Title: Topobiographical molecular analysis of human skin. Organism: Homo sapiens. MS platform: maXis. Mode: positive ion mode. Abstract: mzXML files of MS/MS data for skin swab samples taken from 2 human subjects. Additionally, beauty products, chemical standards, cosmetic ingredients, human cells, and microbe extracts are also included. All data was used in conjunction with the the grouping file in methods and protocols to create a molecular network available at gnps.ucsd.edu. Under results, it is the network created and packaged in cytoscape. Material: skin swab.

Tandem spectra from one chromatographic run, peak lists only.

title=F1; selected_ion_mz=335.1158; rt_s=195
#Mass	Height
105.032	54
107.050	25
107.085	24
137.084	29
149.059	40
149.093	25
150.064	83
157.105	24
174.134	25
176.012	27
185.131	32
195.098	52
199.073	41
212.073	27
213.089	30
230.071	31
231.026	25
235.181	30
265.138	27
271.150	27
279.049	29
279.140	35
279.188	25
283.189	27
295.050	26
299.160	29
300.178	27
307.060	38
317.120	30
317.165	44
320.101	27
321.123	27
322.125	30
327.075	26
333.096	27
333.161	100
$$$$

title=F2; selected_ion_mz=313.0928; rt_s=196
#Mass	Height
105.033	49
107.048	17
107.087	9
123.080	17
127.071	11
131.046	12
134.104	10
137.098	9
143.098	9
149.058	100
150.060	32
151.038	72
152.042	21
165.129	14
167.102	12
169.051	11
193.120	16
205.158	9
207.060	10
209.115	12
211.066	11
217.121	11
218.156	10
223.072	15
237.092	18
244.029	9
249.139	9
251.104	12
277.208	12
279.136	35
280.138	11
295.078	27
295.150	15
295.194	13
297.156	15
313.094	11
$$$$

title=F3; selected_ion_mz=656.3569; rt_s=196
#Mass	Height
141.086	9
147.079	10
151.042	15
163.069	14
173.078	10
181.047	21
198.087	11
199.059	14
254.099	10
256.093	11
270.147	14
273.126	10
281.170	13
287.181	9
295.128	10
296.141	10
305.039	10
313.090	13
313.162	21
325.197	13
335.069	10
337.108	15
338.110	21
341.108	14
343.103	14
367.201	10
394.124	10
435.233	10
440.241	10
460.240	10
490.753	10
530.322	10
533.260	10
644.355	10
653.331	14
656.355	100
$$$$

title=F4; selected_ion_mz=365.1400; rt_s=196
#Mass	Height
95.048	2
105.033	3
105.068	2
109.063	2
121.066	2
125.064	2
131.086	2
139.034	2
167.072	2
177.093	2
181.084	3
182.052	2
186.127	2
188.041	3
190.091	2
195.100	2
209.156	3
211.087	2
217.071	2
219.241	2
221.146	2
229.068	2
233.119	2
241.093	2
246.098	3
249.151	3
252.145	2
289.152	2
292.206	2
307.154	3
344.096	2
349.193	2
350.202	3
363.141	2
363.172	4
365.135	100
$$$$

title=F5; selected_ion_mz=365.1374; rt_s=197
#Mass	Height
99.043	2
105.952	2
108.058	2
120.079	2
131.000	2
145.100	2
146.103	2
159.072	2
160.989	3
163.075	2
165.007	2
167.070	4
169.097	2
183.100	2
201.079	2
203.068	2
207.097	2
211.102	2
215.148	3
220.134	2
243.101	3
244.097	2
251.177	3
255.166	2
267.166	2
289.107	2
305.183	2
307.149	2
309.159	3
330.175	2
331.195	2
331.230	3
334.728	2
347.817	2
363.177	5
365.134	100
$$$$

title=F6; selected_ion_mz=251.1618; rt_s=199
#Mass	Height
95.050	4
107.083	6
109.063	5
123.062	3
135.117	6
137.130	3
139.038	4
143.103	3
148.037	4
151.076	3
151.110	4
153.091	4
157.101	4
158.036	4
167.076	4
167.148	4
170.084	4
170.107	3
188.085	4
193.116	3
197.042	3
199.017	3
199.037	3
199.110	3
201.093	3
205.174	3
210.112	4
215.148	3
217.164	5
218.068	3
223.087	3
233.150	6
235.136	3
249.107	6
249.140	9
251.160	100
$$$$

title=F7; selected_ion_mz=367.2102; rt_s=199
#Mass	Height
251.124	20
309.168	11
349.200	6
365.134	100
365.194	13
367.209	65
$$$$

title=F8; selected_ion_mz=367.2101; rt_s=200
#Mass	Height
183.099	5
207.096	4
251.125	30
252.125	4
291.157	6
293.129	5
309.166	9
337.103	5
349.191	5
350.201	4
365.134	100
365.189	19
367.206	50
$$$$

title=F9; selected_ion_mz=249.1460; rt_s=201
#Mass	Height
101.062	4
105.069	4
108.042	4
122.056	5
123.045	4
123.078	4
125.057	4
128.061	4
131.046	4
132.058	5
135.117	4
143.017	4
157.010	4
159.082	7
160.047	5
161.054	5
165.096	5
169.038	4
170.071	4
173.044	4
184.076	4
188.046	4
193.918	5
194.038	4
203.059	5
210.069	4
211.064	7
212.146	4
213.085	4
229.067	5
229.123	4
231.074	5
231.210	5
233.072	5
233.173	5
249.144	100
$$$$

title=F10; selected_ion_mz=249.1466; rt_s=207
#Mass	Height
92.056	5
105.070	5
107.042	5
109.063	20
109.098	5
124.982	5
135.080	6
137.088	6
145.067	6
149.030	5
157.067	7
160.087	6
160.986	5
163.074	5
165.086	5
173.092	5
187.042	5
189.089	6
191.102	6
193.007	5
194.070	6
201.126	6
206.108	6
208.031	5
209.113	6
213.131	6
218.119	6
219.091	10
220.098	6
223.034	5
229.117	7
230.021	6
233.103	6
237.088	5
249.145	100
$$$$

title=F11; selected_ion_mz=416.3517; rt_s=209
#Mass	Height
93.070	6
105.072	3
111.116	3
112.107	3
131.085	5
149.057	4
163.071	3
167.069	4
171.104	4
172.123	4
183.096	5
183.138	4
217.147	3
233.081	10
243.140	3
245.131	5
277.089	4
278.130	3
285.146	4
291.129	3
297.086	3
313.224	4
350.197	4
355.200	3
361.232	3
363.218	4
365.202	4
365.239	4
378.270	4
379.172	4
379.250	7
383.199	4
401.178	4
401.221	6
409.197	4
416.351	100
$$$$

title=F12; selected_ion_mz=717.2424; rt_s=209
#Mass	Height
95.085	11
105.069	13
107.087	10
110.095	10
113.062	10
128.063	10
131.084	29
143.119	15
151.071	14
153.052	18
163.076	14
169.079	12
181.049	100
182.050	41
198.115	11
199.055	17
200.054	11
233.083	21
274.188	10
288.206	11
324.147	10
343.099	76
351.221	12
362.159	10
367.708	10
379.166	12
380.233	10
388.990	10
438.216	10
455.268	12
465.274	12
504.997	10
535.328	11
572.333	11
659.069	10
714.397	14
$$$$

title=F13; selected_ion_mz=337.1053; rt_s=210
#Mass	Height
121.026	4
125.026	3
139.079	4
144.075	4
149.063	4
149.091	4
151.068	3
155.110	4
159.112	4
161.057	4
165.125	3
173.136	4
203.139	3
205.085	3
210.103	3
216.093	4
222.075	3
225.114	3
227.162	3
232.127	3
241.192	4
242.088	3
243.123	3
247.085	3
258.079	3
259.109	3
263.090	4
271.050	3
285.086	3
303.095	3
307.086	3
307.176	3
334.171	3
335.147	10
335.181	34
337.104	100
$$$$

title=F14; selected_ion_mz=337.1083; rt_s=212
#Mass	Height
93.070	14
107.050	12
115.052	11
134.102	13
135.045	16
137.059	15
137.095	19
141.091	15
151.042	14
155.105	14
157.097	11
163.074	16
183.099	13
185.095	16
190.075	13
195.068	13
205.116	11
221.146	13
223.022	12
223.173	11
231.074	13
235.145	11
245.188	11
250.116	13
250.151	12
254.094	12
257.126	13
261.072	12
263.077	11
276.167	14
281.078	12
296.079	14
318.187	14
321.167	17
335.149	27
335.179	100
$$$$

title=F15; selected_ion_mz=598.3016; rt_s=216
#Mass	Height
124.998	7
151.071	3
184.072	69
185.075	4
353.158	3
595.341	5
598.298	100
$$$$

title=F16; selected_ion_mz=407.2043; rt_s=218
#Mass	Height
96.086	6
101.054	6
109.057	6
123.040	6
123.081	7
133.063	6
141.015	6
167.071	7
177.053	7
189.070	6
191.110	8
196.072	6
197.025	6
202.044	6
219.143	7
224.080	6
227.125	9
233.116	6
243.095	6
245.139	6
248.164	6
249.186	6
251.043	8
251.124	19
267.081	6
267.130	6
283.169	7
319.184	6
320.158	6
321.073	7
328.133	6
349.112	7
363.257	6
365.125	10
405.185	13
407.202	100
$$$$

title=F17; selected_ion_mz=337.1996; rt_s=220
#Mass	Height
99.041	4
113.096	6
141.053	6
143.102	5
151.034	5
157.102	5
165.056	5
185.100	4
193.083	5
203.043	6
209.128	5
221.064	4
221.155	4
240.119	5
240.147	5
247.129	6
255.077	5
257.094	5
257.155	4
259.175	5
260.112	4
277.138	7
277.166	5
290.089	6
294.010	5
297.130	5
299.703	5
301.202	6
318.226	4
319.145	5
320.108	5
326.144	5
335.137	7
335.181	24
335.213	16
337.196	100
$$$$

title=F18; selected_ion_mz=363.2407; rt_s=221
#Mass	Height
101.058	54
105.032	51
106.035	25
122.070	19
123.122	21
125.090	29
143.106	62
144.111	24
148.090	18
151.072	21
152.057	22
163.073	58
164.077	60
165.083	19
165.121	22
166.091	21
167.072	48
185.095	21
193.083	25
195.096	33
203.124	29
204.109	18
209.157	19
217.141	46
219.117	21
234.188	19
243.101	29
248.139	19
266.230	19
306.118	19
309.211	25
327.181	21
327.215	21
345.228	100
346.231	21
361.154	29
$$$$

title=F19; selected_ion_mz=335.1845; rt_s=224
#Mass	Height
105.068	5
107.038	5
110.952	6
112.113	6
113.099	7
122.061	7
137.065	7
139.100	6
141.112	5
144.015	6
147.076	7
149.058	13
150.065	17
151.047	6
161.091	7
171.102	5
185.103	7
195.091	5
207.068	5
223.096	5
234.152	5
235.120	5
236.146	5
243.036	6
247.047	5
277.099	6
279.065	7
295.044	5
296.107	5
297.182	6
301.164	6
324.162	6
327.176	7
333.125	6
333.169	15
335.181	100
$$$$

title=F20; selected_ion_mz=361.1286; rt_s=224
#Mass	Height
97.063	7
105.032	45
108.046	6
127.080	6
138.030	6
141.065	6
146.062	6
152.061	6
156.062	6
157.087	6
163.074	100
164.076	20
166.078	6
167.069	15
169.082	6
171.101	9
179.144	6
192.080	6
198.068	7
211.139	7
239.026	6
283.075	6
296.165	6
300.102	10
307.193	11
315.141	6
321.066	6
325.205	8
328.100	6
329.101	29
330.106	12
333.132	17
343.116	9
343.170	8
359.112	8
361.130	13
$$$$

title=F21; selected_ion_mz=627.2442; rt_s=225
#Mass	Height
106.039	16
119.046	14
121.063	16
124.052	11
137.057	17
149.061	21
149.098	15
155.083	10
159.112	16
167.072	18
167.091	11
175.114	13
177.047	16
181.048	13
181.083	32
191.070	24
203.113	11
205.073	16
209.080	100
210.083	20
241.093	13
241.143	10
263.095	16
369.135	13
385.137	19
399.138	18
417.154	18
418.154	13
421.245	10
465.141	11
485.306	12
528.985	11
540.678	13
555.333	11
577.318	10
589.212	11
$$$$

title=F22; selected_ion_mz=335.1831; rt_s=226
#Mass	Height
95.048	5
106.034	5
115.056	4
120.081	4
121.063	6
124.039	4
134.040	4
141.072	4
145.072	5
149.057	9
150.060	9
157.097	4
171.099	4
172.049	4
173.089	4
209.047	4
213.163	4
222.094	5
223.078	4
240.137	5
241.072	4
247.169	7
254.135	4
260.128	4
272.069	5
273.165	5
280.136	5
298.211	5
298.252	4
299.182	5
299.214	4
304.128	5
319.171	4
333.169	7
333.207	5
335.181	100
$$$$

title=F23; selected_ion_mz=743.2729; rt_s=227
#Mass	Height
91.054	24
105.068	15
117.068	18
121.063	16
123.081	14
125.060	16
137.062	13
153.054	45
191.070	22
197.127	18
203.066	14
207.078	14
220.960	13
237.089	15
252.079	20
255.156	13
267.097	13
295.097	17
323.092	47
324.096	16
327.123	16
339.120	14
355.116	100
356.118	21
357.130	39
358.135	31
367.112	38
370.125	14
382.229	16
385.127	63
386.129	19
389.206	16
453.281	16
622.768	13
671.705	13
743.268	17
$$$$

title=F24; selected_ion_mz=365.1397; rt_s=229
#Mass	Height
91.051	2
97.098	2
101.060	3
107.083	2
119.081	2
131.087	2
132.974	2
133.086	2
149.103	2
155.117	2
159.037	2
163.084	3
165.065	2
165.086	2
187.110	2
199.057	2
209.112	2
229.093	3
240.125	2
244.103	2
257.065	2
265.139	3
274.145	3
275.190	2
277.106	2
277.149	2
306.146	2
309.162	2
312.088	2
318.151	3
324.054	2
350.034	2
362.942	2
363.184	7
363.211	12
365.135	100
$$$$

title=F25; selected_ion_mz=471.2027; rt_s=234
#Mass	Height
123.078	6
147.043	4
179.081	4
207.080	4
219.076	4
233.081	9
235.074	6
261.109	23
262.114	4
309.109	6
309.148	100
310.150	13
$$$$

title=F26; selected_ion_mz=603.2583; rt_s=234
#Mass	Height
133.060	4
261.108	16
262.110	6
297.113	5
312.942	4
337.200	5
360.896	4
365.134	100
366.138	27
367.141	11
368.158	5
388.142	5
500.157	4
567.312	5
$$$$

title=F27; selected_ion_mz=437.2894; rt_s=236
#Mass	Height
105.066	9
123.078	9
159.082	9
165.096	8
171.133	9
182.161	10
193.083	9
203.102	10
208.071	17
209.080	13
209.119	9
217.117	9
227.119	15
229.180	9
233.082	9
243.095	10
245.195	9
251.120	14
255.894	9
277.185	11
281.102	9
283.155	9
289.158	9
303.165	9
319.145	10
329.200	9
334.109	9
357.216	9
361.225	10
403.245	11
419.172	9
421.184	14
423.271	14
435.236	46
435.266	24
437.287	100
$$$$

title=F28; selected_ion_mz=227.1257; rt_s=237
#Mass	Height
95.087	3
99.042	3
108.085	2
109.100	4
113.058	2
121.098	2
126.102	2
127.071	5
127.112	2
133.099	6
135.073	3
135.941	2
137.128	2
149.059	11
149.131	4
150.059	2
151.137	2
155.109	4
157.055	3
163.147	3
173.133	4
177.045	2
191.143	4
192.144	3
194.040	3
203.054	2
204.109	3
207.011	2
207.133	2
210.154	2
211.047	3
211.136	2
221.111	2
225.063	2
225.146	4
227.124	100
$$$$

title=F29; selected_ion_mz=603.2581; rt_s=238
#Mass	Height
225.133	4
261.107	24
363.217	5
365.134	100
366.139	20
$$$$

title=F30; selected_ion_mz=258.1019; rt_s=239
#Mass	Height
105.033	34
106.036	4
163.074	100
164.076	12
239.127	29
240.130	8
258.099	41
$$$$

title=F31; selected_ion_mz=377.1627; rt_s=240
#Mass	Height
105.033	6
160.991	5
197.013	4
215.023	5
258.101	100
259.103	4
260.099	4
295.083	10
$$$$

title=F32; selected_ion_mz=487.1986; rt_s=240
#Mass	Height
107.049	18
125.059	9
128.061	12
129.073	12
138.033	10
138.065	10
146.035	10
156.065	11
160.087	10
163.038	9
163.074	10
181.121	9
189.054	10
191.066	10
194.112	9
209.153	16
219.141	10
237.180	10
249.158	12
251.068	10
251.155	14
261.108	50
264.048	10
271.100	11
317.184	9
320.108	10
325.141	100
325.195	10
326.145	35
335.184	14
369.192	13
371.201	13
433.249	13
447.167	14
451.262	28
485.236	22
$$$$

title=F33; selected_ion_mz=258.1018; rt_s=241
#Mass	Height
97.100	4
105.032	42
106.034	5
163.074	100
164.078	15
239.126	34
240.129	5
258.100	21
$$$$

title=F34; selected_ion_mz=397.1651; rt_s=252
#Mass	Height
97.100	8
103.054	9
106.075	9
120.085	9
121.028	14
125.057	15
125.097	9
127.109	9
131.094	9
141.097	8
142.094	8
145.060	8
165.093	8
173.131	11
175.037	28
183.130	9
189.052	14
203.143	13
209.119	12
225.147	14
245.117	81
251.164	13
269.152	9
283.142	15
307.672	8
327.092	17
327.241	10
359.208	9
361.236	11
377.269	15
378.276	14
381.176	10
381.203	9
394.223	9
395.252	14
397.164	100
$$$$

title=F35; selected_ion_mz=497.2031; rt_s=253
#Mass	Height
183.104	5
259.094	100
260.097	20
261.107	80
262.114	12
497.197	27
$$$$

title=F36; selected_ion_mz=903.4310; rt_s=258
#Mass	Height
209.048	13
227.057	27
227.124	9
228.061	5
245.069	34
247.135	4
263.077	12
283.083	23
301.094	48
302.101	6
319.104	21
455.215	6
471.189	100
472.191	26
473.197	9
474.200	5
477.197	5
903.422	23
$$$$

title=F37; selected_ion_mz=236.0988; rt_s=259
#Mass	Height
105.031	25
115.073	9
117.087	12
121.070	7
139.079	6
163.075	100
177.117	6
189.043	7
191.033	6
191.143	7
192.089	9
195.106	9
199.048	6
199.166	6
209.046	5
216.085	6
218.114	8
218.154	5
219.067	7
219.136	5
220.174	7
221.113	5
234.079	7
234.126	7
234.150	13
236.097	27
$$$$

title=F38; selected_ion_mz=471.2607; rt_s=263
#Mass	Height
107.089	9
113.067	9
117.067	8
125.055	10
125.096	22
163.145	8
167.110	9
179.144	9
184.133	8
203.104	8
209.123	12
220.110	8
227.126	23
233.078	17
235.084	9
235.133	8
245.136	8
251.120	8
261.107	36
269.076	8
294.180	8
297.127	8
321.126	9
324.674	8
369.146	9
381.269	10
393.091	9
417.302	9
435.264	12
436.268	12
439.246	14
453.245	27
469.211	13
469.248	13
469.293	9
471.254	100
$$$$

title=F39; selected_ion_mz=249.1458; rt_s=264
#Mass	Height
97.104	8
110.099	8
115.037	7
117.070	7
127.111	7
153.052	12
159.077	9
173.128	6
175.115	7
176.076	8
187.151	8
195.119	6
212.108	8
219.114	7
221.152	7
230.143	9
231.138	6
247.128	31
249.144	100
$$$$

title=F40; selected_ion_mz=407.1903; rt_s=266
#Mass	Height
107.083	3
117.035	3
119.018	3
153.091	3
153.121	3
161.127	3
165.126	3
167.107	3
171.096	5
175.069	3
179.037	3
189.095	3
191.071	3
194.123	3
194.977	3
209.150	3
211.087	5
231.101	3
240.128	3
241.143	3
244.078	3
249.120	3
251.044	5
260.118	4
265.141	5
272.131	3
279.145	8
289.185	3
318.162	4
354.232	5
371.240	12
372.266	4
390.199	3
405.181	6
405.223	8
407.187	100
$$$$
